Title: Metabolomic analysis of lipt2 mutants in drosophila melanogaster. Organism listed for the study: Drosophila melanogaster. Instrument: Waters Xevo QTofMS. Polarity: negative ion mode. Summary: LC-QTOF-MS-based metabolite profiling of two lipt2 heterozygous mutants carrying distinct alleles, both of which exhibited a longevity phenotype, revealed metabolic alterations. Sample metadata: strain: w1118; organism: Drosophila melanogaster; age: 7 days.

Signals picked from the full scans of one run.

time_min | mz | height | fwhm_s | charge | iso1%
3.17 | 218.004 | 9.1e0 | 10 | - | -
3.18 | 219.007 | 3.0e0 | 6 | - | -
3.19 | 78.960 | 8.1e0 | 8 | - | -
3.19 | 61.021 | 3.9e0 | 8 | - | -
3.21 | 118.921 | 9.1e0 | 6 | - | -
3.22 | 242.967 | 9.1e0 | 6 | - | -
3.22 | 60.015 | 6.1e0 | 8 | - | -
3.24 | 96.970 | 8.1e0 | 5 | - | -
3.28 | 89.029 | 1.0e1 | 6 | - | -
3.28 | 102.958 | 6.5e0 | 6 | - | -
3.30 | 201.028 | 5.1e0 | 7 | - | -
3.31 | 172.835 | 5.1e0 | 4 | - | -
3.32 | 116.968 | 6.6e0 | 4 | - | -
3.32 | 220.999 | 3.0e0 | 6 | - | -
3.40 | 128.962 | 8.1e0 | 6 | - | -
3.40 | 218.013 | 7.9e0 | 3 | - | -
3.40 | 91.004 | 3.0e0 | 3 | - | -
3.40 | 192.960 | 3.0e0 | 6 | - | -
3.44 | 60.017 | 9.1e0 | 6 | - | -
3.45 | 214.992 | 8.6e0 | 4 | - | -
3.45 | 118.253 | 2.0e0 | 5 | - | -
3.49 | 72.943 | 4.1e0 | 7 | - | -
3.50 | 142.021 | 1.4e1 | 19 | - | -
3.50 | 170.831 | 6.1e0 | 6 | - | -
3.52 | 242.966 | 7.1e0 | 4 | - | -
3.57 | 157.999 | 3.0e0 | 6 | - | -
3.58 | 170.837 | 5.1e0 | 8 | - | -
3.59 | 60.018 | 6.1e0 | 6 | - | -
3.60 | 218.016 | 9.8e0 | 5 | - | -
3.60 | 156.107 | 4.1e0 | 7 | - | -
3.64 | 179.049 | 3.0e0 | 7 | - | -
3.65 | 116.973 | 3.0e0 | 8 | - | -
3.67 | 142.019 | 1.0e1 | 8 | - | -
3.67 | 223.021 | 4.1e0 | 11 | - | -
3.68 | 96.967 | 5.1e0 | 6 | - | -
3.70 | 158.997 | 5.6e0 | 7 | - | -
3.70 | 105.016 | 5.0e0 | 6 | - | -
3.71 | 118.920 | 1.1e1 | 6 | - | -
3.71 | 122.025 | 1.1e1 | 3 | - | -
3.71 | 138.025 | 9.1e0 | 4 | - | -
